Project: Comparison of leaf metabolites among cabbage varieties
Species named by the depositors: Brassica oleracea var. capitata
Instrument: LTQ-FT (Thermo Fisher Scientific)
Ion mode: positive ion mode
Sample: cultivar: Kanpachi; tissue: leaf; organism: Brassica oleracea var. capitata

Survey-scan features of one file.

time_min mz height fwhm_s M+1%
54.61 308.000 3.6e4 28 -
54.61 1218.778 1.8e4 19 -
54.61 1122.643 1.4e4 14 -
54.61 610.273 9.2e3 19 -
54.61 926.530 7.8e3 17 -
54.61 430.371 7.0e3 19 -
54.64 629.193 1.8e4 26 -
54.64 1185.676 1.3e4 26 -
54.64 974.678 5.8e3 13 -
54.67 1372.380 1.3e4 96 -
54.67 628.170 6.0e3 20 -
54.70 493.117 2.7e4 21 -
54.70 729.446 6.4e3 17 -
54.72 452.395 7.1e3 10 -
54.72 728.331 5.5e3 18 -
54.75 381.035 3.7e4 36 -
54.75 308.000 2.8e4 12 -
54.75 266.232 1.4e4 41 -
54.75 1121.734 7.4e3 20 -
54.75 1286.169 7.4e3 29 -
54.75 235.155 6.0e3 19 -
54.78 844.689 2.6e4 20 -
54.78 1016.499 1.6e4 34 -
54.78 999.290 1.0e4 37 -
54.78 1382.399 9.1e3 19 -
54.78 1146.328 8.3e3 22 -
54.78 494.121 7.9e3 20 -
54.80 309.997 2.3e4 10 -
54.80 1219.779 1.7e4 16 -
54.80 1384.395 1.4e4 29 -
54.80 864.654 1.3e4 20 -
54.80 926.268 8.1e3 16 -
54.80 1101.769 7.5e3 7 -
54.80 235.187 4.5e3 17 -
54.83 843.676 2.9e4 23 -
54.83 376.022 1.4e4 25 -
54.83 1125.540 7.4e3 13 -
54.86 378.019 1.3e4 10 -
54.86 376.051 7.2e3 49 -
54.89 235.165 3.1e4 23 -
54.89 842.628 1.2e4 11 -
54.89 842.654 1.2e4 15 -
54.89 1029.517 1.0e4 11 -
54.91 844.672 1.0e4 13 -
54.91 1221.346 9.1e3 23 -
54.91 1126.607 7.6e3 11 -
54.94 845.691 1.9e4 18 -
54.94 1383.400 1.2e4 32 -
54.94 940.605 1.1e4 13 -
54.94 696.348 5.9e3 10 -
54.97 935.650 2.6e4 20 -
54.97 851.252 1.5e4 87 -
54.97 1133.743 1.3e4 41 -
54.97 934.594 8.6e3 10 -
55.05 470.356 1.8e4 16 -
55.08 640.287 2.5e4 18 -
55.08 379.034 2.1e4 15 -
55.08 551.329 1.6e4 12 -
55.08 1102.536 9.6e3 12 -
55.11 380.022 3.6e4 11 -
55.11 311.000 3.4e4 6 -
55.11 1495.768 2.0e4 34 -
55.11 811.878 1.8e4 23 -
55.11 541.271 1.7e4 20 -
55.11 818.370 1.3e4 20 -
55.13 1080.887 3.9e4 14 -
55.13 1081.221 3.5e4 12 -
55.13 818.397 2.1e4 15 61
55.13 377.047 1.6e4 18 -
55.13 843.455 1.6e4 15 -
55.16 1101.617 3.7e4 26 -
55.16 612.289 2.8e4 18 -
55.19 311.992 2.9e4 11 -
55.19 611.264 1.5e4 12 -
55.21 381.035 3.0e4 6 -
55.21 834.408 3.0e4 17 92
55.21 610.306 2.8e4 14 -
55.21 1362.765 2.3e4 20 -
55.21 311.988 2.3e4 26 -
55.21 1081.557 1.4e4 14 -
55.21 811.458 1.4e4 9 -
55.21 818.871 9.5e3 18 -
55.29 609.238 4.5e4 9 22
55.29 810.341 3.1e4 7 -
55.29 265.953 3.0e4 6 -
55.29 534.936 1.8e4 18 -
55.29 309.986 1.3e4 10 -
55.31 1103.639 6.0e3 9 -
55.31 1101.562 5.6e3 9 -
55.31 1361.830 4.2e3 8 -
55.34 267.951 3.3e4 10 -
55.34 310.994 1.5e4 20 -
55.34 609.325 9.0e3 16 -
55.36 308.997 1.3e4 21 -
55.36 269.948 1.0e4 9 -
55.36 835.413 9.0e3 9 -
55.39 380.032 2.9e4 12 -
55.39 313.991 1.3e4 9 -
55.41 312.998 2.7e4 6 -
55.41 540.924 5.0e3 9 -
55.44 1335.872 7.4e3 9 -
55.51 611.300 4.7e3 12 -
55.54 312.998 2.3e4 11 -
55.54 307.989 1.4e4 12 -
55.54 269.948 9.8e3 15 -
55.54 812.921 7.2e3 28 -
55.57 1125.544 5.2e3 29 -
55.59 834.390 3.6e3 9 158
55.62 378.029 6.1e3 25 -
55.74 1118.691 4.1e3 9 -
55.77 380.032 2.9e4 25 -
55.77 307.989 1.6e4 11 -
55.77 269.948 1.6e4 11 -
55.77 570.827 1.4e4 14 -
55.77 1080.221 1.3e4 31 -
55.77 309.986 1.3e4 12 -
55.77 811.481 5.5e3 11 -
55.80 1101.632 2.4e4 70 57
55.80 1102.619 1.8e4 8 -
55.80 1495.765 1.6e4 9 -
55.80 308.997 1.2e4 20 -
55.80 308.977 1.1e4 8 26
55.80 810.304 8.3e3 12 68
55.80 1233.551 8.2e3 14 -
55.80 626.344 7.4e3 11 -
55.80 540.596 6.6e3 12 -
55.80 810.785 5.7e3 12 -
55.80 641.287 5.3e3 12 -
55.82 235.183 3.4e4 6 -
55.82 541.282 1.9e4 9 -
55.82 609.314 1.3e4 31 -
55.82 534.937 1.1e4 15 106
55.82 1361.214 1.0e4 9 -
55.82 810.476 8.9e3 31 75
55.82 829.893 7.2e3 12 -
55.82 611.300 6.6e3 40 -
55.82 1123.053 5.9e3 8 -
55.82 1218.522 5.9e3 25 -
55.82 235.185 5.0e3 12 -
55.82 308.999 4.2e3 12 -
55.85 236.184 3.8e4 8 -
55.85 1114.521 1.1e4 14 30
55.85 580.274 6.2e3 14 -
55.85 611.309 5.0e3 25 -
55.85 1114.987 4.8e3 12 90
55.85 818.938 4.5e3 23 -
55.87 810.339 3.6e4 18 93
55.87 1361.716 5.6e3 14 -
55.87 1125.731 4.0e3 15 -
55.95 609.230 1.5e4 12 -
55.95 309.986 1.4e4 8 -
55.95 1115.024 5.1e3 19 -
55.98 312.991 4.1e3 11 -
56.00 236.182 1.1e4 12 -
56.00 810.329 7.6e3 17 -
56.00 378.031 6.6e3 8 -
56.08 380.032 2.5e4 12 -
56.08 1104.707 1.5e4 36 -
56.08 267.946 6.1e3 17 -
56.08 641.288 4.5e3 17 -
56.08 533.265 4.4e3 16 -
56.08 551.329 4.1e3 12 -
56.11 376.034 1.2e4 25 -
56.11 818.369 1.2e4 14 -
56.11 818.898 9.6e3 14 -
56.11 611.277 5.7e3 17 -
56.13 311.992 2.4e4 22 -
56.13 811.901 1.9e4 17 -
56.13 834.911 1.9e4 40 -
56.13 541.281 1.9e4 8 -
56.13 308.977 8.8e3 25 -
56.13 1081.555 8.3e3 19 -
56.13 1280.551 6.5e3 9 -
56.13 309.974 4.1e3 9 -
56.16 307.989 1.5e4 16 -
56.16 1336.876 8.6e3 31 -
56.18 829.390 8.6e3 60 -
56.18 497.747 8.4e3 8 -
56.21 812.920 7.6e3 17 -
56.21 822.409 5.7e3 22 -
56.24 269.948 1.8e4 29 -
56.24 534.936 1.2e4 14 66
56.24 1495.766 1.2e4 23 -
56.24 1102.632 1.1e4 14 -
56.24 626.345 9.3e3 14 -
56.24 308.997 9.0e3 13 -
56.24 265.949 8.3e3 23 -
56.24 812.404 8.0e3 37 -
56.24 570.827 7.6e3 11 -
56.24 810.979 6.6e3 17 -
56.24 812.378 6.0e3 14 -
56.26 1081.222 1.6e4 34 -
56.26 380.037 5.3e3 22 -
56.26 625.289 4.5e3 19 -
56.29 310.003 3.1e4 23 -
56.31 1123.054 3.4e3 8 -
56.34 844.460 3.8e3 11 -
56.37 267.952 2.7e4 10 -
56.42 265.954 2.4e4 6 -
56.42 1124.537 2.8e3 33 -
56.44 380.032 2.6e4 23 -
56.44 810.341 2.3e4 8 -
56.44 818.398 1.4e4 9 -
56.44 309.986 8.3e3 11 -
56.44 834.360 6.9e3 11 -
56.44 313.002 5.1e3 17 -
56.44 1125.728 4.2e3 9 -
56.44 818.380 3.2e3 20 -
56.47 1101.619 1.9e4 14 -
56.47 269.948 1.7e4 14 -
56.47 1080.221 9.8e3 9 -
56.47 1218.521 9.3e3 16 -
56.47 811.459 8.9e3 8 -
56.47 1220.566 6.5e3 30 -
56.47 1118.649 6.4e3 24 -
56.47 1114.923 6.2e3 12 -
56.47 1141.660 6.0e3 36 -
56.47 819.917 5.8e3 12 -
56.52 236.184 2.7e4 6 -
56.55 309.986 6.5e3 12 -
56.57 822.412 4.7e3 19 -
56.57 641.286 2.9e3 11 -
56.68 642.276 3.4e3 11 -
56.73 265.954 4.5e4 13 -
56.73 810.841 2.5e4 11 -
56.73 835.412 6.5e3 16 -
56.73 545.944 5.5e3 9 -
56.73 1103.639 5.4e3 14 -
56.73 1126.046 4.8e3 11 -
56.73 1217.519 4.6e3 14 -
56.73 267.954 3.3e3 14 -
56.73 611.310 1.9e3 13 -
56.81 236.184 3.6e4 8 -
56.81 561.818 5.6e3 11 -
56.89 265.954 2.3e4 6 -
56.92 540.612 4.4e4 6 -
56.94 236.184 3.5e4 6 -
